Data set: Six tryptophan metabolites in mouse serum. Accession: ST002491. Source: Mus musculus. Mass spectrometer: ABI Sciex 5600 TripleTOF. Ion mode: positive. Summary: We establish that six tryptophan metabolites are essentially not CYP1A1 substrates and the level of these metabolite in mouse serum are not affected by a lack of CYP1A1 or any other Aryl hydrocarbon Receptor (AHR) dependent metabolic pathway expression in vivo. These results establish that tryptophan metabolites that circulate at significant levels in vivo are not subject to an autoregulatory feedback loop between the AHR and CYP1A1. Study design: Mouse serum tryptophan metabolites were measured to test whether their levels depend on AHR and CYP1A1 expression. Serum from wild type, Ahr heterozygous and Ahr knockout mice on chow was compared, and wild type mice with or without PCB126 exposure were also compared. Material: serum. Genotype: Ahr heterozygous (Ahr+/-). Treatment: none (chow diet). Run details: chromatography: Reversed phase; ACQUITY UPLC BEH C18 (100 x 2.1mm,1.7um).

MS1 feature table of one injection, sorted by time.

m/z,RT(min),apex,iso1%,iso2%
213.1089,17.35,7.7e2,-,-
250.1794,17.35,7.5e2,-,-
796.5749,17.35,6.0e2,-,-
776.5984,17.40,1.2e3,-,-
846.5847,17.40,1.0e3,-,-
877.5586,17.44,1.7e3,-,-
816.8226,17.44,1.7e3,-,-
822.5930,17.44,1.6e3,-,-
784.5767,17.44,1.6e3,65,-
814.5697,17.44,1.6e3,-,-
810.6954,17.44,1.5e3,-,-
823.6308,17.44,1.5e3,-,-
812.7055,17.44,1.1e3,-,-
806.0855,17.44,1.1e3,-,-
770.5956,17.44,7.7e2,-,-
822.6333,17.48,1.7e3,-,-
900.5660,17.48,1.5e3,-,-
391.2825,17.48,1.2e3,-,-
808.0398,17.48,1.1e3,-,-
433.2663,17.48,9.1e2,-,-
795.6150,17.48,8.5e2,-,-
320.1646,17.48,3.1e2,-,-
785.0965,17.53,1.5e3,-,-
818.6068,17.53,1.3e3,-,-
859.5946,17.53,1.2e3,-,-
909.5143,17.53,1.0e3,-,-
384.3230,17.53,9.1e2,-,-
769.5850,17.53,9.0e2,-,-
457.3524,17.53,4.8e2,-,-
848.5489,17.57,1.4e3,-,-
802.5895,17.57,1.3e3,-,-
758.5631,17.57,9.1e2,-,-
842.5691,17.57,4.6e2,-,-
810.1024,17.61,1.9e3,-,-
822.0945,17.61,1.4e3,-,-
746.5575,17.61,1.2e3,-,-
976.4900,17.61,1.2e3,-,-
858.6023,17.61,1.1e3,-,-
828.6082,17.61,8.4e2,-,-
421.2643,17.61,6.7e2,-,-
871.8770,17.66,8.8e2,-,-
243.8844,17.66,5.0e2,-,-
100.9563,17.66,4.0e2,-,-
896.0408,17.70,1.6e3,-,-
435.7633,17.70,1.1e3,-,-
228.1956,17.70,6.4e2,-,-
890.5397,17.70,4.8e2,-,-
897.1140,17.74,1.2e3,-,-
731.5747,17.74,9.7e2,-,-
485.2365,17.74,6.3e2,-,-
823.6026,17.79,1.8e3,-,-
269.2283,17.79,1.4e3,-,-
339.1666,17.79,1.2e3,-,-
443.3391,17.79,1.0e3,-,-
413.7803,17.79,9.9e2,-,-
846.6383,17.79,8.9e2,-,-
753.5693,17.79,5.9e2,-,-
115.9641,17.79,4.3e2,-,-
820.8799,17.83,1.6e3,-,-
798.6258,17.83,1.5e3,-,-
796.7558,17.83,1.1e3,-,-
603.5330,17.83,1.1e3,-,-
829.6128,17.83,8.7e2,-,-
627.5314,17.83,8.5e2,-,-
808.0245,17.87,1.9e3,-,-
822.6364,17.87,1.7e3,-,-
784.5803,17.87,1.7e3,-,-
806.5699,17.87,1.2e3,-,-
319.1584,17.87,1.2e3,-,-
471.7297,17.87,8.8e2,-,-
822.5856,17.92,1.6e3,-,-
363.1717,17.92,1.3e3,-,-
773.6488,17.92,1.1e3,-,-
284.2956,17.92,4.7e2,-,-
313.2719,17.92,3.2e2,-,-
721.5884,17.96,1.7e3,-,-
802.6137,17.96,1.5e3,-,-
184.0726,17.96,1.1e3,-,-
391.3359,17.96,1.0e3,-,-
397.8348,17.96,9.0e2,-,-
508.3667,17.96,8.4e2,-,-
184.9862,17.96,6.1e2,-,-
339.2858,17.96,5.4e2,-,-
99.9705,17.96,4.2e2,-,-
747.6104,18.00,1.6e3,-,-
705.4767,18.00,1.5e3,-,-
828.5782,18.00,1.3e3,-,-
785.1136,18.00,1.3e3,-,-
877.0345,18.00,1.2e3,-,-
226.1794,18.00,7.5e2,-,-
84.9950,18.00,6.7e2,-,-
552.4007,18.04,1.9e3,-,-
780.5831,18.04,1.6e3,-,-
628.5392,18.04,1.3e3,-,-
820.6173,18.04,1.2e3,-,-
806.0771,18.04,1.1e3,-,-
604.5329,18.04,1.0e3,-,-
126.9604,18.04,1.0e3,-,-
404.7868,18.04,9.2e2,-,-
496.3404,18.04,8.8e2,-,-
754.5710,18.09,1.9e3,-,-
434.7627,18.09,1.7e3,-,-
420.7640,18.09,1.5e3,-,-
748.5954,18.09,1.4e3,-,-
309.1324,18.09,1.2e3,-,-
397.1831,18.09,1.0e3,-,-
889.5231,18.09,8.9e2,-,-
842.5985,18.09,7.0e2,-,-
502.3266,18.09,6.3e2,-,-
478.3262,18.09,6.2e2,-,-
250.1793,18.09,5.1e2,-,-
90.5067,18.09,3.6e2,-,-
819.6033,18.13,1.7e3,-,-
796.7485,18.13,1.6e3,-,-
818.0705,18.13,1.5e3,-,-
815.5709,18.13,1.4e3,142,-
809.0125,18.13,1.4e3,-,-
443.3373,18.13,1.4e3,-,-
839.5625,18.13,1.1e3,-,-
810.0981,18.13,1.1e3,-,-
420.2651,18.13,1.1e3,-,-
761.5924,18.13,1.1e3,-,-
817.0610,18.13,9.0e2,-,-
777.5621,18.13,8.8e2,-,-
467.3775,18.13,5.2e2,-,-
520.3393,18.13,4.8e2,-,-
118.0870,18.13,3.9e2,-,-
108.0823,18.13,3.5e2,-,-
828.5561,18.17,1.7e3,-,-
746.5981,18.17,1.7e3,-,-
834.6454,18.17,1.1e3,-,-
784.1221,18.17,9.3e2,-,-
912.5179,18.17,3.8e2,-,-
53.0143,18.17,3.0e2,-,-
859.5933,18.22,1.6e3,-,-
721.5998,18.22,1.5e3,-,-
421.2668,18.22,7.3e2,-,-
779.5804,18.26,1.9e3,-,-
335.1657,18.26,1.7e3,-,-
761.5861,18.26,1.6e3,-,-
682.3584,18.26,1.5e3,-,-
828.0823,18.26,1.5e3,-,-
798.6234,18.26,1.4e3,-,-
406.3361,18.26,1.2e3,-,-
413.7792,18.26,1.1e3,-,-
771.6049,18.26,8.1e2,-,-
900.5735,18.26,7.5e2,-,-
825.5542,18.30,1.8e3,-,-
746.5607,18.30,1.4e3,-,-
553.3966,18.30,1.4e3,-,-
794.5774,18.30,1.0e3,-,-
125.1323,18.30,6.3e2,-,-
167.1422,18.30,4.0e2,-,-
97.9997,18.30,3.3e2,-,-
794.6017,18.35,1.9e3,-,-
352.1692,18.35,1.9e3,-,-
890.5403,18.35,8.4e2,-,-
441.2066,18.35,7.3e2,-,-
770.5638,18.39,1.9e3,-,-
730.5715,18.39,1.6e3,-,-
782.5696,18.39,1.0e3,-,-
888.5296,18.43,1.4e3,-,-
909.5067,18.43,1.1e3,-,-
826.5702,18.48,1.7e3,-,-
820.6138,18.48,1.5e3,-,-
806.0676,18.48,1.3e3,111,-
405.2867,18.48,6.3e2,-,-
108.0814,18.48,5.8e2,-,-
103.9534,18.48,2.3e2,-,-
848.6078,18.52,1.7e3,-,-
838.5524,18.52,1.6e3,-,-
353.1577,18.52,1.5e3,-,-
501.3746,18.52,1.4e3,-,-
795.5923,18.52,5.0e2,-,-
128.9594,18.52,3.3e2,-,-
78.9995,18.52,2.7e2,-,-
858.6077,18.56,5.7e2,-,-
391.2830,18.56,5.1e2,-,-
823.0919,18.61,1.5e3,-,-
524.3716,18.61,1.5e3,-,-
753.5579,18.61,1.3e3,-,-
100.9586,18.61,6.0e2,-,-
243.8811,18.61,5.1e2,-,-
387.8453,18.61,5.0e2,-,-
87.9366,18.61,1.8e2,-,-
184.0732,18.65,1.7e3,-,-
785.5882,18.65,1.1e3,-,-
469.1856,18.65,7.8e2,-,-
84.9948,18.65,6.9e2,-,-
56.0122,18.65,2.3e2,-,-
62.8664,18.65,2.0e2,-,-
791.6176,18.69,1.6e3,-,-
829.6031,18.69,1.5e3,-,-
876.5713,18.69,1.4e3,-,-
413.7879,18.69,8.6e2,-,-
228.1976,18.69,4.5e2,-,-
97.9989,18.69,2.8e2,-,-
384.2497,18.69,2.8e2,-,-
806.0772,18.74,1.9e3,-,-
858.5871,18.74,1.9e3,-,-
828.6026,18.74,1.7e3,-,-
319.1604,18.74,1.5e3,-,-
425.7837,18.74,1.5e3,-,-
423.2602,18.74,1.4e3,-,-
809.0171,18.74,1.4e3,-,-
413.3248,18.74,1.2e3,-,-
848.5543,18.74,1.2e3,-,-
435.2662,18.74,1.2e3,-,-
384.3228,18.74,6.2e2,-,-
143.9592,18.74,5.0e2,-,-
862.6308,18.78,1.4e3,-,-
758.5677,18.78,1.3e3,-,-
841.0683,18.78,1.1e3,-,-
90.5073,18.78,4.6e2,-,-
140.9969,18.78,1.6e2,-,-
361.1662,18.82,1.5e3,-,-
825.5616,18.82,1.3e3,56,-
420.2683,18.82,1.3e3,-,-
195.1044,18.82,4.3e2,-,-
136.1138,18.82,3.6e2,-,-
388.1879,18.82,3.5e2,-,-
99.9696,18.82,2.1e2,-,-
811.1040,18.86,1.4e3,-,-
892.8756,18.86,1.4e3,-,-
848.6010,18.86,1.1e3,-,-
406.3349,18.86,1.1e3,-,-
888.5121,18.86,9.1e2,-,-
384.2514,18.86,5.3e2,-,-
773.6210,18.91,1.5e3,-,-
754.5592,18.91,1.1e3,-,-
890.5170,18.91,1.0e3,-,-
443.3327,18.91,9.0e2,-,-
849.0496,18.91,6.1e2,-,-
785.1079,18.95,1.4e3,-,-
816.0681,18.95,9.6e2,-,-
819.8698,18.95,9.0e2,-,-
432.7661,18.95,7.4e2,-,-
405.7890,18.95,6.8e2,-,-
182.9599,18.95,4.5e2,-,-
820.6140,18.99,1.8e3,-,-
897.1121,18.99,1.7e3,-,-
824.5570,18.99,1.6e3,-,-
932.5125,18.99,1.5e3,-,-
496.3367,18.99,1.2e3,-,-
810.6816,18.99,1.0e3,-,-
250.1771,18.99,3.1e2,-,-
390.0103,18.99,1.9e2,-,-
599.9004,19.04,1.8e3,-,-
863.6392,19.04,1.8e3,-,-
868.5480,19.04,1.7e3,-,-
800.6620,19.04,1.6e3,-,-
820.5876,19.04,1.6e3,-,-
909.5100,19.04,1.3e3,-,-
746.6114,19.04,1.3e3,-,-
380.2858,19.04,1.2e3,-,-
721.5965,19.04,1.2e3,-,-
391.3313,19.04,1.1e3,-,-
627.5347,19.04,7.2e2,-,-
773.6483,19.04,6.6e2,-,-
388.9429,19.04,3.8e2,-,-
413.7790,19.08,1.2e3,-,-
591.4227,19.08,9.7e2,-,-
771.6092,19.08,9.2e2,-,-
704.4911,19.08,5.0e2,-,-
98.0015,19.08,3.0e2,-,-
818.0749,19.12,1.7e3,67,-
423.2669,19.12,1.7e3,-,-
101.9639,19.12,3.5e2,-,-
173.0796,19.12,2.4e2,-,-
811.0972,19.17,1.0e3,-,-
643.2858,19.17,8.2e2,-,-
421.2624,19.17,8.1e2,-,-
903.5254,19.17,5.4e2,-,-
441.2643,19.17,4.5e2,-,-
60.0448,19.17,4.0e2,-,-
525.3737,19.21,6.1e2,-,-
251.1632,19.21,8.5e1,-,-
603.2933,19.25,1.5e3,-,-
429.2666,19.25,7.1e2,58,-
623.2891,19.25,4.0e2,-,-
78.9989,19.25,1.3e2,-,-
77.3442,19.25,1.1e2,-,-
644.2859,19.30,2.5e2,-,-
933.5193,19.30,2.1e2,-,-
161.0964,19.30,9.2e1,-,-
125.0926,19.30,8.2e1,-,-
119.0869,19.34,1.3e2,-,-
261.1330,19.34,8.7e1,-,-
245.8804,19.38,1.2e2,-,-
243.8849,19.43,3.6e2,-,-
184.8856,19.43,1.0e2,-,-
185.1158,19.47,1.0e2,-,-
315.8147,19.47,7.2e1,-,-
212.8810,19.51,6.6e2,-,-
253.9081,19.51,4.9e2,-,-
353.8332,19.51,3.0e2,-,-
331.8856,19.51,3.0e2,-,-
429.7355,19.51,2.3e2,-,-
312.8070,19.51,2.2e2,-,-
286.8822,19.51,1.6e2,-,-
239.0887,19.51,1.4e2,-,-
189.8649,19.51,1.1e2,-,-
350.7787,19.51,8.7e1,-,-
241.8842,19.56,1.6e3,-,-
370.8350,19.56,7.2e2,-,-
368.8404,19.56,2.0e2,-,-
402.8046,19.56,1.8e2,-,-
360.8067,19.56,1.7e2,-,-
210.8850,19.56,1.1e2,-,-
240.8878,19.56,1.0e2,-,-
329.8085,19.60,3.0e2,-,-
433.7300,19.60,1.9e2,-,-
285.8250,19.60,1.7e2,-,-
252.8285,19.60,1.5e2,-,-
371.3159,19.60,8.1e1,-,-
358.8104,19.64,4.7e2,-,-
259.8869,19.64,4.3e2,23,-
392.8152,19.64,2.3e2,-,-
391.7842,19.64,2.2e2,-,-
237.8672,19.64,1.0e2,-,-
511.8189,19.68,1.6e2,-,-
494.8100,19.73,7.5e2,-,-
126.9584,19.73,2.9e2,-,-
492.8127,19.73,2.0e2,-,-
155.0024,19.73,1.3e2,-,-
145.7687,19.77,9.4e1,-,-
